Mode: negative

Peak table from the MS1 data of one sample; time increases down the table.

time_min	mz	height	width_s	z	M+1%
16.50	164.838	1.1e1	4	-	-
16.51	216.861	1.3e1	6	-	-
16.51	759.413	1.0e1	6	-	-
16.52	118.930	1.5e1	8	-	-
16.52	570.359	5.1e0	4	-	-
16.52	162.837	3.1e1	11	-	-
16.52	197.859	9.0e0	5	-	-
16.53	485.277	3.1e1	9	-	-
16.53	234.823	2.9e1	6	-	-
16.53	218.823	2.5e1	4	-	-
16.53	457.322	9.1e0	5	-	-
16.53	164.832	8.1e0	4	-	-
16.54	120.996	2.6e1	4	-	-
16.54	805.592	1.6e1	5	-	-
16.54	423.312	1.2e1	4	-	-
16.55	712.488	1.9e1	3	-	-
16.55	145.923	1.2e1	8	-	-
16.55	132.990	8.1e0	4	-	-
16.56	406.268	3.3e1	14	-	-
16.56	325.181	2.5e1	6	-	-
16.56	769.396	6.3e0	4	-	-
16.57	425.100	7.1e0	4	-	-
16.57	780.418	1.6e1	3	-	-
16.57	574.449	1.4e1	5	-	-
16.57	132.867	1.1e1	4	-	-
16.58	201.858	2.8e1	8	-	-
16.58	235.828	6.1e0	3	-	-
16.58	549.475	5.1e0	4	-	-
16.59	263.162	2.6e1	4	-	-
16.60	713.480	3.9e1	7	-	-
16.61	901.662	4.3e1	14	-	-
16.61	495.308	3.8e1	5	-	-
16.61	681.505	3.2e1	3	-	-
16.62	293.175	2.9e1	7	-	-
16.63	198.862	1.3e1	5	-	-
16.63	167.877	9.1e0	3	-	-
16.65	182.987	1.4e1	11	-	-
16.66	683.496	3.5e1	4	1	60
16.66	201.857	3.2e1	6	-	-
16.66	220.820	1.5e1	5	-	-
16.68	805.610	2.5e1	3	-	-
16.68	160.922	6.1e0	3	-	-
16.68	218.822	2.9e1	10	-	-
16.68	184.866	2.4e1	5	-	-
16.69	691.528	2.3e1	6	-	-
16.69	162.841	1.4e1	4	-	-
16.69	903.663	1.2e1	10	-	-
16.70	256.098	6.1e0	4	-	-
16.71	713.177	3.0e1	7	-	-
16.71	681.519	2.7e1	7	-	-
16.71	467.311	2.1e1	4	-	-
16.71	160.846	1.6e1	3	-	-
16.71	118.897	1.4e1	10	-	-
16.71	692.547	1.3e1	3	-	-
16.72	888.649	7.1e0	4	-	-
16.72	585.384	6.1e0	5	-	-
16.73	125.928	1.7e1	9	-	-
16.73	145.923	1.1e1	3	-	-
16.73	123.902	8.1e0	6	-	-
16.74	144.922	3.6e1	25	-	-
16.74	135.893	1.6e1	9	-	-
16.74	887.652	1.2e1	5	-	-
16.75	485.284	3.2e1	3	-	-
16.75	495.313	3.0e1	5	-	-
16.76	698.523	1.6e1	2	-	-
16.76	120.994	5.2e0	4	-	-
16.77	195.805	1.3e1	5	-	-
16.77	132.991	1.0e1	4	-	-
16.78	120.897	6.1e0	4	-	-
16.79	102.933	1.3e1	6	-	-
16.81	901.666	1.9e1	6	-	-
16.82	137.895	1.1e1	4	-	-
16.83	481.324	2.1e1	6	-	-
16.83	495.322	2.0e1	4	-	-
16.83	691.513	1.9e1	3	-	-
16.83	709.549	1.5e1	4	-	-
16.83	198.861	1.2e1	5	-	-
16.83	715.507	7.1e0	4	-	-
16.83	219.828	7.1e0	4	-	-
16.85	465.338	3.2e1	5	-	-
16.85	195.810	8.1e0	6	-	-
16.85	234.817	3.3e1	8	-	-
16.85	669.498	2.5e1	4	-	-
16.85	639.468	2.4e1	3	-	-
16.85	383.190	1.9e1	4	-	-
16.86	123.906	5.7e0	3	-	-
16.87	683.498	3.5e1	10	-	-
16.87	597.389	9.1e0	7	-	-
16.88	125.922	1.0e1	3	-	-
16.88	883.652	5.1e0	4	-	-
16.89	713.484	2.2e1	6	-	-
16.89	150.890	1.2e1	5	-	-
16.89	585.378	1.1e1	4	-	-
16.89	1001.209	7.1e0	3	-	-
16.90	926.211	2.3e1	18	-	-
16.90	182.989	1.0e1	4	-	-
16.90	132.989	7.1e0	10	-	-
16.90	714.505	1.4e1	6	-	-
16.91	481.342	2.9e1	4	-	-
16.91	160.848	1.1e1	6	-	-
16.91	162.836	1.1e1	3	-	-
16.92	197.805	1.5e1	5	-	-
16.92	692.522	1.5e1	7	-	-
16.93	578.439	9.1e0	6	-	-
16.94	711.467	1.2e1	6	-	-
16.94	312.834	1.1e1	5	-	-
16.94	145.927	1.0e1	7	-	-
16.96	325.183	3.1e1	9	-	-
16.96	640.471	9.1e0	5	-	-
16.96	599.357	9.1e0	4	-	-
16.97	669.508	2.9e1	6	-	-
16.97	667.496	2.1e1	6	-	-
16.97	114.931	1.7e1	11	-	-
16.98	102.936	1.3e1	6	-	-
16.98	197.815	1.1e1	4	-	-
16.99	791.482	3.1e1	5	-	-
16.99	691.540	2.7e1	5	-	-
16.99	586.395	6.1e0	5	-	-
17.00	218.822	4.8e1	8	-	-
17.00	339.199	1.9e1	7	-	-
17.00	265.147	1.5e1	4	-	-
17.00	903.666	7.1e0	3	-	-
17.01	805.606	2.8e1	6	-	-
17.01	481.331	2.4e1	3	-	-
17.01	202.862	1.4e1	6	-	-
17.01	150.887	1.1e1	4	-	-
17.01	715.169	8.1e0	6	-	-
17.01	787.603	6.1e0	4	-	-
17.02	197.807	2.4e1	6	-	-
17.02	198.861	1.8e1	3	-	-
17.02	120.898	1.3e1	7	-	-
17.02	165.036	6.1e0	4	-	-
17.03	572.429	4.6e1	6	-	-
17.03	160.841	1.7e1	7	-	-
17.03	751.631	9.1e0	4	-	-
17.04	242.175	3.5e1	4	-	-
17.04	541.415	2.4e1	5	-	-
17.04	137.890	2.1e1	4	-	-
17.04	569.445	1.4e1	4	-	-
17.04	176.839	1.2e1	6	-	-
17.04	717.538	8.9e0	5	-	-
17.04	256.096	7.1e0	3	-	-
17.05	135.893	4.0e1	3	-	-
17.05	293.177	1.9e1	12	-	-
17.05	182.986	1.2e1	4	-	-
17.06	197.811	3.1e1	3	-	-
17.06	709.526	2.1e1	5	-	-
17.06	612.418	1.8e1	6	-	-
17.06	152.885	6.9e0	4	-	-
17.06	368.974	6.1e0	3	-	-
17.07	195.809	2.5e1	6	-	-
17.07	927.218	8.1e0	4	-	-
17.07	452.411	4.2e1	3	-	-
17.07	220.825	3.1e1	8	-	-
17.07	118.925	2.0e1	4	-	-
17.07	806.615	2.0e1	7	-	-
17.07	264.166	1.3e1	3	-	-
17.08	144.924	4.8e1	10	-	-
17.08	184.862	3.4e1	8	-	-
17.08	236.818	3.1e1	7	-	-
17.08	557.368	5.1e0	5	-	-
17.09	698.520	3.3e1	5	-	-
17.09	118.900	3.3e1	10	-	-
17.10	713.171	2.2e1	4	-	-
17.10	695.551	2.0e1	4	-	-
17.10	216.839	1.7e1	3	-	-
17.10	618.965	6.1e0	4	-	-
17.11	250.149	8.1e0	4	-	-
17.11	312.836	5.1e0	4	-	-
17.12	485.283	3.3e1	5	-	-
17.12	325.181	3.1e1	7	-	-
17.12	919.585	1.1e1	5	-	-
17.12	561.370	6.1e0	4	-	-
17.12	178.837	1.0e1	4	-	-
17.12	473.271	1.0e1	5	-	-
17.13	263.161	3.3e1	8	-	-
17.13	714.182	1.5e1	4	-	-
17.13	150.887	1.4e1	6	-	-
17.13	232.826	8.8e0	3	-	-
17.14	700.484	1.5e1	5	-	-
17.16	671.497	1.4e1	6	-	-
17.17	184.863	2.2e1	10	-	-
17.17	695.535	1.8e1	6	-	-
17.17	137.894	1.3e1	7	-	-
17.17	682.489	1.0e1	4	-	-
17.17	1120.834	9.1e0	4	-	-
17.17	132.989	6.1e0	7	-	-
17.17	649.242	2.2e1	6	-	-
17.17	132.863	1.3e1	3	-	-
17.17	645.541	1.2e1	5	-	-
17.18	406.266	4.5e1	27	-	-
17.18	114.935	1.1e1	7	-	-
17.19	653.490	2.0e1	3	-	-
17.19	125.930	1.4e1	5	-	-
17.19	486.283	1.2e1	4	-	-
17.19	493.366	9.8e0	4	-	-
17.19	176.836	7.1e0	4	-	-
17.19	659.128	4.1e0	5	-	-
17.20	599.379	2.3e1	4	-	-
17.20	805.621	2.2e1	6	-	-
